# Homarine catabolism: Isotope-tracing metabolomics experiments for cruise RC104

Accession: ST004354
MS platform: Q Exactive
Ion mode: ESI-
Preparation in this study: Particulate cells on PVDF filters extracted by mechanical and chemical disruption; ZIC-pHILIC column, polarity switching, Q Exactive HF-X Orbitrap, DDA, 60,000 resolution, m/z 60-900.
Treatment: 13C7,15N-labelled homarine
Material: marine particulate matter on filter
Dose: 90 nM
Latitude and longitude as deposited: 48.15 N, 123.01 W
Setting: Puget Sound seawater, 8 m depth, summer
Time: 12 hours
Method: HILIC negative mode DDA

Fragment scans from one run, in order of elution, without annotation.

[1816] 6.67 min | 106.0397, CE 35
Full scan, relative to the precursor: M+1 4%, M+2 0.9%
59.9953=622|64.0180=994|65.0133=1559|79.0290=123|90.9725=63|106.0398=10000

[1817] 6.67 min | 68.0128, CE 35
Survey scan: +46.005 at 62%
50.0024=3870|54.0073=201|58.6862=188|66.3364=195|66.3671=218|66.3767=218|68.0130=10000

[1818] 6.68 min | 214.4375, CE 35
63.9612=540|64.9690=1198|65.9570=5371|66.9648=10000|92.0493=3215|93.0333=419|93.0526=351|136.0226=446|138.0386=2108|142.9964=4262|146.0966=3587|147.1000=457|148.1122=5517|149.1154=583|150.1187=693|158.0074=1918

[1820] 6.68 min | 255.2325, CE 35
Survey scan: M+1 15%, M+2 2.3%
255.2327=10000

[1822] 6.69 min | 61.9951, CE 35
60.9919=56|61.9871=10000|61.9951=2761

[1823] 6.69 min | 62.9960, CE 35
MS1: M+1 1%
60.9918=55|62.9961=10000

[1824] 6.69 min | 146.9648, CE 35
61.9871=10000

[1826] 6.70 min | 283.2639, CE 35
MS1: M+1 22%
189.1025=74|283.2641=10000

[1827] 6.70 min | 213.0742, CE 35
63.9612=925|64.9690=1975|65.9684=148|66.9649=70|92.0493=316|93.0527=374|136.0428=255|137.0463=163|141.0006=330|142.0042=447|146.0968=64|147.0999=685|148.1122=141|149.1155=1160|156.0116=156|157.0153=228|213.0780=10000

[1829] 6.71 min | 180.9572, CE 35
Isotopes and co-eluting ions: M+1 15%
74.9926=10000|95.9748=405|140.9646=4805|158.9753=1437|180.9574=492

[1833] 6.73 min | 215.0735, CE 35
64.9690=67|65.9570=1095|66.9648=2169|92.0493=296|93.0526=308|138.0385=212|139.0418=177|142.9963=364|143.9997=576|144.0080=422|147.0999=751|148.9608=173|149.1155=1263|158.0073=132|159.0108=267|215.0736=10000

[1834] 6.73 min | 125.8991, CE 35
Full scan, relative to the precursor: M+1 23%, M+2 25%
53.9498=274|69.0482=313|71.9119=254|72.0826=326|100.8533=273|101.0725=251|114.0480=283|125.8988=10000

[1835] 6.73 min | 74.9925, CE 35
59.9661=446|74.9926=10000

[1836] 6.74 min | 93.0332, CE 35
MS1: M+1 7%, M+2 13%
65.0133=251|65.0384=217|65.9973=106|73.0103=448|74.9896=148|93.0333=10000

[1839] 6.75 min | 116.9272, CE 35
57.0333=118|73.0283=154|78.9860=76|90.0085=117|96.0920=69|96.9176=65|99.9245=2164|116.9273=10000

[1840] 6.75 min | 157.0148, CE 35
65.0133=665|74.9926=927|78.9721=394|79.9799=608|89.0133=258|90.9701=5288|91.0289=295|92.0493=1401|93.0527=5464|113.0596=288|115.0289=528|130.0400=1982|134.0225=186|134.9723=180|157.0152=10000

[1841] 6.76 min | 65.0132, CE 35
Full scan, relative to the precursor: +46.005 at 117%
64.0055=251|64.9692=142|65.0133=10000

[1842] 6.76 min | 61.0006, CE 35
60.9919=10000

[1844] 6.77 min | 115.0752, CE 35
54.0541=458|55.0370=433|59.0127=824|71.0127=688|71.0491=943|73.0396=1222|74.9927=1119|97.9302=752|115.0754=10000

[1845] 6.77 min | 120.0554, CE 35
59.0408=235|61.9871=1064|65.9972=235|70.9014=246|88.0360=238|113.0442=271|120.0555=10000

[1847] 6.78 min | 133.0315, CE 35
53.0406=790|64.0179=738|65.0132=3363|67.0289=809|74.9894=1608|79.0337=763|79.0834=746|82.0400=766|91.0288=1700|92.0322=971|93.0001=10000|106.0398=2659|133.0315=4513

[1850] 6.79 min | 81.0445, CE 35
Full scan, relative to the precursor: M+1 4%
64.0180=558|65.0133=1888|81.0446=10000

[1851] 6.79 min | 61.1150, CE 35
60.9919=10000

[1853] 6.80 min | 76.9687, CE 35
59.9661=369|59.9840=227|76.9688=10000

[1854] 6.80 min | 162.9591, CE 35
56.9946=10000|61.9872=578|82.0398=572|120.0556=387|121.0509=2500|122.9665=3901|135.0442=376|136.0506=549|140.9772=2388|162.9592=806

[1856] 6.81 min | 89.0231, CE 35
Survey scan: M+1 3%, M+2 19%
71.0125=336|87.0075=264|89.0231=10000

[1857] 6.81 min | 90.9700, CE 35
50.0024=2986|59.9661=929|64.0181=954|65.0133=243|74.9896=5763|75.9610=906|83.0248=268|83.0865=230|90.9701=10000

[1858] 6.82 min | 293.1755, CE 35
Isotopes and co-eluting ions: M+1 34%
61.9872=817|71.0126=628|96.9587=384|146.9651=316|192.1148=365|220.1465=4084|221.1543=10000|222.7930=372|236.1052=7637|293.1772=2389

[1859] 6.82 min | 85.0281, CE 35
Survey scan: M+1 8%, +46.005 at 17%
67.9176=559|68.9550=1743|85.0282=10000

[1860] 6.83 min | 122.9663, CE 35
56.9946=4739|58.0287=1846|59.9841=1344|60.9918=1268|64.0180=1427|65.0132=1655|66.9746=1073|78.0177=1032|81.0446=10000|82.0286=2969|83.0278=1066|84.8845=1097|94.0768=1102|116.9528=968

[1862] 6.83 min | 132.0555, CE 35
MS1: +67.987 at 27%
64.0180=722|65.0133=1669|67.0290=5977|77.0133=1134|81.0445=2098|91.0290=10000|93.0001=1043|105.0447=3076|126.8366=598|132.0556=9854

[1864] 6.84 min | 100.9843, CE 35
56.9945=9050|57.0557=1699|58.0285=2133|60.9918=4409|74.9926=10000|78.8991=2193|78.9744=1557|84.9499=2838

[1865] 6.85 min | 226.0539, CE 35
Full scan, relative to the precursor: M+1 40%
57.0333=10000|61.9871=3879|64.9690=483|92.0492=966|93.0332=419|93.0447=325|140.9854=351|141.0005=2634|156.0115=8184|226.0542=3972

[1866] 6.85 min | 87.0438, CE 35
51.0905=252|52.4197=282|56.4542=290|57.7409=308|62.0585=263|69.1725=306|82.4404=336|84.4979=314|87.0439=10000

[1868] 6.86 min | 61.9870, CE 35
61.9871=10000|61.9951=2140

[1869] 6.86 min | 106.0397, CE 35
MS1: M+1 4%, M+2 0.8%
59.9953=400|64.0180=1141|65.0133=1542|79.0291=77|106.0398=10000

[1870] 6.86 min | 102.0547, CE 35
61.9872=3738|72.0546=591|73.0283=8394|102.0548=10000

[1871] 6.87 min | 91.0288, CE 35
50.0024=1804|59.0127=352|59.9662=516|64.0180=478|69.0396=221|69.0417=163|70.8961=147|72.0738=176|72.0809=200|74.9896=3271|75.9610=454|79.9234=182|91.0290=10000

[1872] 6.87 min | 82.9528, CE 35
66.9580=562|82.9529=10000

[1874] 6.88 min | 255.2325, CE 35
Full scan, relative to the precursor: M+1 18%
217.5833=101|255.2327=10000

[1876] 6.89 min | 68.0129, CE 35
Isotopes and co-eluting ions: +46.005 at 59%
50.0024=3401|50.8434=123|51.9991=139|54.2368=120|60.5704=132|60.5721=139|65.9972=279|66.0133=143|66.0576=143|68.0129=10000

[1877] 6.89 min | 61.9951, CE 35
61.9871=10000|61.9951=2776

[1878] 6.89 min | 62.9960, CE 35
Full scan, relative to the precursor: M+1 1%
60.9919=58|62.9961=10000

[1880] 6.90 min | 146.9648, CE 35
61.9872=10000

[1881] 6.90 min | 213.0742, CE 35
63.9612=920|64.9690=1970|65.9684=138|66.9648=83|92.0493=283|93.0527=372|94.0366=59|136.0427=273|137.0461=166|141.0005=362|142.0041=485|146.0966=77|147.0998=762|148.1123=154|149.1155=1268|156.0116=158|157.0152=212|213.0780=10000

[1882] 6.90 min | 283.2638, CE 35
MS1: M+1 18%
189.1025=199|283.2641=10000

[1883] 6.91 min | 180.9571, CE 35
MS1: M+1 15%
74.9926=10000|140.9645=4861|158.9753=1458|180.9574=399

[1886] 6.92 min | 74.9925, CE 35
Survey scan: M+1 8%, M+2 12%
59.9661=234|74.9926=10000

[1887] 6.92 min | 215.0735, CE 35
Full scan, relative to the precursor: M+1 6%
65.9570=1191|66.9648=2245|92.0493=262|93.0527=393|138.0385=278|139.0421=137|142.9966=310|143.9997=571|144.0080=464|147.0999=690|148.9609=126|149.1155=1348|158.0074=164|159.0106=263|171.0188=166|172.0034=115|215.0736=10000

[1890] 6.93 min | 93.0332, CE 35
50.9628=55|65.0133=253|65.0384=181|65.9973=194|66.0983=58|73.0103=411|74.9896=154|79.0151=60|93.0333=10000

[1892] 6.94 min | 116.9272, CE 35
59.9606=67|71.0490=136|73.0283=253|81.9791=78|82.0286=73|90.0085=216|93.1187=63|99.9246=2040|108.1144=65|110.9260=68|116.9274=10000
